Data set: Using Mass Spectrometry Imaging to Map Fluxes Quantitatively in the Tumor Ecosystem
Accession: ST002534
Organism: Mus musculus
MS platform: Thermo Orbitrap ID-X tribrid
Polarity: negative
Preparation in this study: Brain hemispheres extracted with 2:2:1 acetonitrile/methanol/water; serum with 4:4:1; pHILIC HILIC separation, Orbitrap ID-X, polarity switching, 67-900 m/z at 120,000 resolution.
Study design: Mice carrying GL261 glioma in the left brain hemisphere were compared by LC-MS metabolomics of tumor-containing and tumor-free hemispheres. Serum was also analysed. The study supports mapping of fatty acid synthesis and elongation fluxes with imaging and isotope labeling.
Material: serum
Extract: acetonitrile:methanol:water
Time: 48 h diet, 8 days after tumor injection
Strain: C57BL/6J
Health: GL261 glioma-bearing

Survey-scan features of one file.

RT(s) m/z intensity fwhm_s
126 187.049 2.6e4 18
126 227.035 2.3e4 12
126 226.030 1.4e4 16
126 195.066 1.1e4 20
126 290.994 1.0e4 16
126 455.938 9.9e3 18
126 196.008 9.8e3 12
126 118.994 9.4e3 16
126 227.068 9.3e3 10
126 447.952 9.3e3 16
126 263.024 8.5e3 16
126 112.024 8.5e3 10
126 289.990 8.0e3 18
126 227.070 7.4e3 12
126 291.001 6.9e3 18
126 369.975 6.3e3 12
126 89.276 6.0e3 12
126 305.011 5.6e3 14
126 452.928 5.1e3 12
126 77.970 4.7e3 14
126 115.022 4.6e3 12
126 311.296 4.3e3 80
126 849.598 4.3e3 29
126 287.991 4.2e3 16
126 197.032 4.2e3 16
126 236.096 3.7e3 105
128 227.033 4.6e4 14
128 87.009 3.4e4 12
128 188.052 3.4e4 18
128 118.031 3.3e4 10
128 224.025 3.2e4 18
128 193.068 2.3e4 26
128 272.990 2.3e4 18
128 186.046 2.3e4 18
128 173.425 2.0e4 10
128 270.978 2.0e4 22
128 272.983 1.9e4 18
128 271.979 1.9e4 14
128 225.026 1.8e4 10
128 226.032 1.7e4 10
128 187.051 1.7e4 20
128 135.047 1.6e4 12
128 118.032 1.3e4 10
128 92.299 1.3e4 10
128 74.024 1.2e4 8
128 190.049 1.1e4 29
128 193.070 1.1e4 16
128 225.029 1.1e4 12
128 276.031 9.1e3 18
128 114.030 8.5e3 10
128 275.983 6.9e3 20
128 221.013 6.0e3 14
128 117.035 5.5e3 18
128 222.016 5.4e3 10
128 196.010 5.3e3 14
128 285.271 5.0e3 33
128 115.021 4.8e3 20
128 142.052 4.3e3 12
128 214.832 4.3e3 25
128 295.968 4.0e3 16
128 365.012 4.0e3 10
128 473.283 4.0e3 46
128 131.990 3.7e3 76
130 135.045 2.5e4 10
130 92.007 1.5e4 10
130 163.042 1.1e4 16
130 193.058 1.1e4 18
130 269.980 9.1e3 20
130 282.079 6.6e3 10
130 199.039 5.7e3 16
130 191.051 4.9e3 16
130 243.135 4.2e3 52
132 154.949 2.5e4 26
132 163.040 1.7e4 12
132 182.054 1.5e4 14
132 274.986 1.4e4 18
132 351.964 1.2e4 22
132 288.987 1.1e4 20
132 220.065 1.0e4 8
132 160.062 7.8e3 12
132 271.987 3.8e3 16
135 220.063 1.5e4 10
135 355.017 1.2e4 10
135 217.053 8.6e3 8
135 348.954 5.2e3 18
135 219.066 5.1e3 8
135 331.000 2.9e3 25
137 119.036 1.4e5 8
137 232.927 1.5e4 12
137 258.921 1.2e4 86
137 146.926 5.0e3 12
137 146.928 3.0e3 10
139 112.986 1.3e5 21
139 73.029 1.8e4 8
139 103.042 7.9e3 15
139 115.040 4.9e3 25
139 239.096 4.8e3 13
139 496.824 4.7e3 30
139 163.077 4.0e3 51
139 451.330 3.9e3 61
